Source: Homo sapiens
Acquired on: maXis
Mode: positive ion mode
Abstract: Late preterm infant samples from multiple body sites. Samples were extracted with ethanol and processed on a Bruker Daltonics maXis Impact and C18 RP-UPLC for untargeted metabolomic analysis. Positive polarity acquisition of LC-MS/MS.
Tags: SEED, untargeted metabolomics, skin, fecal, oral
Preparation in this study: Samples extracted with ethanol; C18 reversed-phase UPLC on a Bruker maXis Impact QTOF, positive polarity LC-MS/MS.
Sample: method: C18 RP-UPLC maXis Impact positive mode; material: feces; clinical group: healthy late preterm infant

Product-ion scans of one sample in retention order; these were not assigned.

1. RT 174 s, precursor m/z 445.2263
strong (>30%): 265.154
medium (5-30%): 111.049 145.108 147.085 159.088 159.123 175.083 187.120 189.097 193.094 199.120 201.136 217.129 229.130 233.088 247.143 266.158
weak (<5%): 95.053 119.088 123.085 135.087 143.092 149.066 149.101 155.114 157.107 161.103 163.083 173.139 183.122 190.103 194.098 211.122 248.146 261.118 267.157

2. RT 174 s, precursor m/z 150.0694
strong (>30%): 95.053 105.040
medium (5-30%): 77.041 106.051
weak (<5%): 78.043 96.054

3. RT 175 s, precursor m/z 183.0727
strong (>30%): 95.053 105.049 125.029 140.052
medium (5-30%): 65.041 77.043 91.058 97.032 108.025 109.032 111.047 115.059 121.043 123.012 123.050 141.058 155.077
weak (<5%): 67.058 78.047 79.058 81.075 93.072 95.088 96.058 98.040 106.055 107.017 110.043 125.063 126.031 139.014 142.071 168.075

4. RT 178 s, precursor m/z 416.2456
strong (>30%): 159.072 202.115 216.132
medium (5-30%): 84.085 115.042 123.122 133.093 145.055 217.134 416.245
weak (<5%): 81.074 89.065 95.088 99.050 102.096 124.126 127.065 128.111 149.065 160.072 203.117 228.133 231.067 233.087 235.104 242.148 249.125 259.101 285.070 298.220

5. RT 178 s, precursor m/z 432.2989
strong (>30%): 89.064 133.092 177.120
medium (5-30%): 178.123 221.147 249.077 415.271
weak (<5%): 87.046 90.067 105.037 107.089 130.089 131.075 134.094 149.067 151.043 151.105 175.104 181.051 195.129 213.057 229.066 231.063 247.036 275.090 303.098 371.244 372.247 416.275

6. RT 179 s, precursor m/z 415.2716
strong (>30%): 89.064 133.091 145.057 202.116
medium (5-30%): 102.095 107.076 123.122 159.074 177.120 203.117 216.132 231.065 239.135 249.073
weak (<5%): 81.075 87.049 90.069 99.049 115.044 116.073 151.054 162.085 195.109 207.111 213.052 217.132 237.119 239.102 240.135 241.084 241.111 242.152 247.036 259.100 284.196 305.105

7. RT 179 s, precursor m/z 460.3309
strong (>30%): 231.063 249.075 287.092 305.104
medium (5-30%): 89.064 133.093 213.053 229.087 229.106 247.096 306.106
weak (<5%): 130.073 149.065 177.121 181.059 183.099 184.084 203.089 211.073 232.068 247.040 248.100 250.079 251.099 261.113 267.091 271.122 283.163 285.098 288.096 307.117 323.116 415.268 440.195 458.207 460.324

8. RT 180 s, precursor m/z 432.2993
strong (>30%): 89.064 133.091 177.120
medium (5-30%): 87.047 90.068 105.038 151.045 231.065 249.076 305.106 415.273
weak (<5%): 134.095 175.104 178.124 213.052 213.122 225.112 233.096 239.160 243.065 247.037 250.085 257.084 259.102 261.073 261.116 265.048 275.093 285.119 287.088 303.101 327.213 371.242 416.273 430.185 430.220

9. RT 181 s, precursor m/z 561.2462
strong (>30%): 231.064 249.075 387.149
medium (5-30%): 213.054 250.079 337.118 388.152 405.162
weak (<5%): 232.068 251.075 267.086 272.094 277.080 305.107 311.163 389.161 406.165

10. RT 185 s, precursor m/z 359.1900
strong (>30%): 163.083 217.084 233.080 235.096
medium (5-30%): 105.038 156.109 181.058 199.073 215.068 218.088 236.098
weak (<5%): 95.053 116.073 120.085 121.109 127.080 129.107 137.065 138.066 149.066 153.068 155.124 161.069 164.085 165.097 169.058 197.058 203.072 205.089 213.135 216.076 234.086 237.097 253.108 357.166 359.186

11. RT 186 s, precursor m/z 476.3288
strong (>30%): 89.064 133.092 177.120
medium (5-30%): 87.048 134.095 216.132 267.169 459.301
weak (<5%): 90.067 107.075 123.122 131.077 149.065 159.074 175.103 178.123 181.061 183.099 184.084 219.106 221.148 229.107 233.086 235.097 239.159 247.107 265.151 265.175 279.134 283.189 309.203 327.216 371.246 415.270 460.307 474.260

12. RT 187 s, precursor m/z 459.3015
strong (>30%): 89.064 133.092
medium (5-30%): 87.050 90.067 177.119 261.121 281.117
weak (<5%): 107.076 121.072 134.096 175.105 178.123 231.067 233.029 233.085 243.096 249.073 249.119 251.138 252.137 265.152 285.075 289.111 299.109 299.133 303.127 317.120 317.149

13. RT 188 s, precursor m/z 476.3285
strong (>30%): 89.064 133.092 184.084 229.108 260.125
medium (5-30%): 130.070 146.066 159.099 177.121 183.100 185.085 188.081 203.065 216.134 230.110 233.089 249.125 251.136 261.125 265.110 265.155 267.171 283.119
weak (<5%): 84.086 99.047 116.076 123.121 156.089 159.073 171.084 237.111 255.124 257.108 320.119 459.299 474.257

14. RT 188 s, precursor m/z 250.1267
strong (>30%): 128.068 129.075 131.092 141.076 142.084 144.063 145.071 146.079 157.072 159.088 161.066 170.081 171.087 187.083 189.062 203.079 204.086
medium (5-30%): 115.059 116.067 130.081 131.055 143.092 155.067 156.065 158.079 160.092 161.104 169.080 171.053 172.061 173.067 174.077 188.089 189.098 205.095 233.175

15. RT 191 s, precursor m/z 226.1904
strong (>30%): 98.064 123.086
medium (5-30%): 70.070 83.053 87.048 91.058 93.077 95.054 95.089 96.086 97.069 99.049 99.086 105.040 105.075 107.091 109.070 109.105 111.048 111.081 116.075 119.091 121.033 121.106 131.090 133.106 135.085 141.035 141.098 149.068 149.103 150.107 151.118 185.029 203.037 226.188

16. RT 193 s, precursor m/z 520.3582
strong (>30%): 89.065 133.092 177.120
medium (5-30%): 134.095 221.149 265.156 267.170 337.123 503.329
weak (<5%): 87.048 90.067 107.076 116.076 117.096 131.076 175.104 178.124 181.056 213.132 219.112 239.160 264.137 265.118 279.134 281.149 283.164 283.189 291.132 295.161 309.204 338.122 459.299 504.331 517.244 518.253 520.360

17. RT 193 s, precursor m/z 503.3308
strong (>30%): 89.064 133.092 177.121
medium (5-30%): 87.047 116.076 117.100 134.094 177.029 178.128 247.106 251.137 261.119 265.116 265.153 267.168 291.134
weak (<5%): 167.076 175.100 181.061 195.112 207.112 207.152 221.145 233.090 243.132 257.075 266.154 277.081 277.113 279.127 281.152 289.076 294.154 295.173 493.219 501.291

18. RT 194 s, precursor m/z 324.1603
strong (>30%): 132.087
medium (5-30%): 105.077 130.071 133.088 178.093 215.035 278.153 305.150 306.151
weak (<5%): 105.039 120.086 121.110 131.055 131.082 143.092 149.067 150.098 151.090 153.094 165.101 181.061 197.022 219.040 249.155 279.151 322.149

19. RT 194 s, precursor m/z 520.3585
strong (>30%): 89.064 133.092 177.122
medium (5-30%): 87.049 103.044 163.082 181.058 191.113 213.133 219.113 221.149 233.088 247.111 251.138 258.096 264.136 265.115 265.156 267.166 275.101 277.116 280.136 281.149 282.154 283.166 287.132 291.137 293.149 295.162 307.166 308.172 337.124 338.123 343.182 416.212 503.329

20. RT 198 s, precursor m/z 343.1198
strong (>30%): 181.058
medium (5-30%): 105.038 140.053 153.063 155.077 163.083 182.063 341.211
weak (<5%): 85.033 95.053 95.089 97.034 106.042 123.051 125.066 127.045 130.129 138.039 141.057 149.102 151.059 159.083 164.088 165.098 171.074 183.063 199.073 205.133 225.122 267.168

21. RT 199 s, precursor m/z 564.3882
strong (>30%): 89.065 133.093 177.121
medium (5-30%): 134.096 221.151 249.124 307.167 319.123 323.164 337.121 365.153 547.359 548.364 564.388
weak (<5%): 87.050 90.068 107.075 131.077 175.107 178.123 181.058 245.082 263.093 265.177 267.170 279.134 283.164 293.154 301.109 307.135 320.127 321.152 338.123 353.236 415.270 503.330

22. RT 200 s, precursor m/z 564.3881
strong (>30%): 89.064 133.092 249.124 301.109 319.122
medium (5-30%): 134.096 177.122 227.071 245.081 261.057 263.094 267.172 307.167 317.083 320.126 321.145 323.165 337.122 547.360
weak (<5%): 131.076 175.108 181.057 221.152 250.127 251.134 259.100 261.126 265.154 281.150 302.115 305.141 307.134 323.123 338.125 365.150 548.366

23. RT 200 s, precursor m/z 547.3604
strong (>30%): 267.171 285.144 301.110 319.122 337.121
medium (5-30%): 89.064 133.093 177.120 213.134 227.071 245.081 249.123 263.093 268.173 286.149 301.151 305.144 307.167 320.125 545.292
weak (<5%): 227.177 229.101 233.091 263.055 283.138 283.165 287.126 289.167 302.114 303.143 307.130 317.084 321.125 338.126 458.262 545.226

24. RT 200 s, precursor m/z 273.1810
strong (>30%): 273.180
medium (5-30%): 81.076 105.038 105.075 109.108 127.082 133.108 139.079 142.070 149.106 151.079 151.123 159.078 160.084 167.025 185.060 203.069 215.037 221.127 227.073 229.086 235.091 245.085 247.097 263.094 271.167
weak (<5%): 95.089 119.089 133.069 135.125 145.026 163.037 209.060

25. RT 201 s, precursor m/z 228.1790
strong (>30%): 95.091 97.070 107.091 109.107 123.087 133.108 151.119
medium (5-30%): 79.060 81.074 85.069 91.060 93.075 95.054 99.049 99.085 105.048 105.074 109.071 110.110 111.085 119.091 121.107 123.123 125.103 131.091 135.087 137.103 139.119 149.067 149.103 149.139 152.124 169.132 191.153 209.166 215.034

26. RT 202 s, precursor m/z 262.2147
strong (>30%): 109.107 123.086 151.119 191.154 209.164
medium (5-30%): 81.075 85.070 93.075 95.053 95.090 97.070 99.048 99.086 105.038 105.075 107.091 109.071 121.108 123.123 125.103 127.117 131.092 133.106 135.089 137.102 141.097 145.107 149.140 151.078 169.130 173.142 179.012 197.024 203.069 215.035 227.172

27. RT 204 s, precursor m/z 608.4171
strong (>30%): 89.065 133.093 177.122 267.171
medium (5-30%): 87.049 134.096 221.149 268.173 365.155 591.390 592.391 608.415
weak (<5%): 90.068 107.074 131.077 135.107 175.106 178.125 181.058 265.181 267.105 269.176 283.187 301.148 309.201 337.120 363.159 365.211 367.189 367.228 369.246 371.246 397.263 459.302 547.362 593.395

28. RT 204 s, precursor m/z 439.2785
strong (>30%): 116.077 197.139
medium (5-30%): 70.069 72.086 86.101 117.079 129.073 198.140 215.151 225.136
weak (<5%): 84.050 216.155 267.170 283.140 296.211 301.147 315.171 324.208 437.239

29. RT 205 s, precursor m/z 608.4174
strong (>30%): 133.093 267.171
medium (5-30%): 89.065 177.122 268.174 365.158 367.226 591.392
weak (<5%): 87.049 90.067 103.045 116.073 134.096 175.107 178.126 181.058 221.151 222.152 265.154 269.170 285.131 293.147 301.148 309.183 337.120 338.127 353.220 363.163 363.201 365.214 366.158 367.193 369.245 495.236 563.220 592.404

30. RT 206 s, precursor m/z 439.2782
strong (>30%): 116.077 197.138
medium (5-30%): 70.070 72.085 86.102 105.038 195.057 198.139 215.151 225.134 245.081 263.095 267.070 285.080 319.123 437.235
weak (<5%): 117.076 129.073 137.066 149.067 151.080 164.084 181.104 213.133 223.072 241.115 245.150 267.170 271.104 286.084 301.117 301.158 308.128 320.124 436.221 437.169

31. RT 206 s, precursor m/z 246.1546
strong (>30%): 83.090 97.106 107.091 125.103
medium (5-30%): 67.058 79.060 81.074 83.053 91.059 93.075 95.091 98.111 101.065 101.102 103.059 105.048 105.075 108.095 109.107 117.077 121.071 126.106 135.088 153.099 171.111 189.123 227.140
weak (<5%): 69.074 82.078 95.053 109.069 111.087 115.062 122.075 141.100 159.087

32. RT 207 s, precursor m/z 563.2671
strong (>30%): 301.112 319.123
medium (5-30%): 245.082 247.106 263.094 302.115 320.127 563.268
weak (<5%): 227.070 261.056 264.097 267.171 281.104 285.146 299.110 303.113 305.152 317.089 319.039 321.127 337.125 338.125 342.142

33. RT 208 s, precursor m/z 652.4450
strong (>30%): 89.065 133.093 177.122 337.122
medium (5-30%): 134.095 178.124 221.150 307.170 338.126 635.419 636.422 652.447
weak (<5%): 87.048 90.068 117.097 131.077 135.106 167.078 175.106 219.134 265.176 285.145 309.206 335.166 337.178 339.128 339.196 351.191 353.228 365.152 387.122 393.211 397.263 415.279 441.298 637.423

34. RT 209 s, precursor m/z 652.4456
strong (>30%): 133.092 337.122
medium (5-30%): 89.065 177.120 307.167 338.127 351.197 635.418
weak (<5%): 87.050 131.078 133.068 134.096 175.104 181.061 221.148 265.179 289.111 308.174 309.149 323.160 335.163 335.201 337.179 339.133 339.198 341.178 351.155 353.213 365.158 365.212 367.194 367.232 368.236 369.250 636.419 652.443

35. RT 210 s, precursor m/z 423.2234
strong (>30%): 167.079
medium (5-30%): 161.067 163.084 168.081 173.068 174.073 181.096 187.085 193.098 205.095 206.101 217.096 218.102 265.159 421.202 423.223
weak (<5%): 107.055 123.049 124.060 133.072 145.073 146.077 149.069 151.085 152.054 153.000 159.086 162.987 175.086 180.998 190.075 192.088 201.102 207.112 219.111 247.100

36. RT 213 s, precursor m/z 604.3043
strong (>30%): 263.094 415.186
medium (5-30%): 227.071 245.083 264.097 416.190 433.197
weak (<5%): 181.059 246.086 265.097 281.107 307.168 365.157 417.192 419.180 434.203

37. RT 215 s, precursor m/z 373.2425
strong (>30%): 109.107 135.124 175.157 193.169 211.180
medium (5-30%): 83.054 95.090 107.092 109.072 119.092 121.108 123.087 123.122 133.109 136.128 137.102 139.119 149.140 151.120 151.156 153.136 165.172 194.171 212.185
weak (<5%): 81.074 85.031 110.111 111.086 125.104 138.110 147.053 149.068 152.159 179.081 189.119 263.095

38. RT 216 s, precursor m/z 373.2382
strong (>30%): 89.065 109.107 135.124 175.157 193.169 211.180
medium (5-30%): 73.034 93.076 95.091 105.039 107.056 107.091 109.071 110.111 119.091 121.108 123.086 123.123 125.101 133.093 136.128 137.104 139.120 149.067 149.140 151.120 151.155 153.065 153.134 165.102 165.173 177.123 194.173 212.187 219.079
weak (<5%): 83.088

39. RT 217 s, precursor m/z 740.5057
strong (>30%): 89.065 133.093 177.122
medium (5-30%): 87.050 107.055 131.078 187.121 221.151 268.113 281.169 409.242 429.181 498.232 498.731 499.229 501.235 517.203 723.480 724.481 740.506
weak (<5%): 117.101 134.096 147.088 175.104 178.126 181.060 219.132 265.176 282.172 309.207 337.123 353.218 367.225 397.259 417.200 417.700

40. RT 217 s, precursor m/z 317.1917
strong (>30%): 105.040 107.055 149.068
medium (5-30%): 133.072 147.089 150.071 187.122
weak (<5%): 105.077 106.043 108.058 121.073 125.103 131.057 134.076 145.075 146.074 151.075 159.089 161.104 211.086 237.104 245.082 255.122
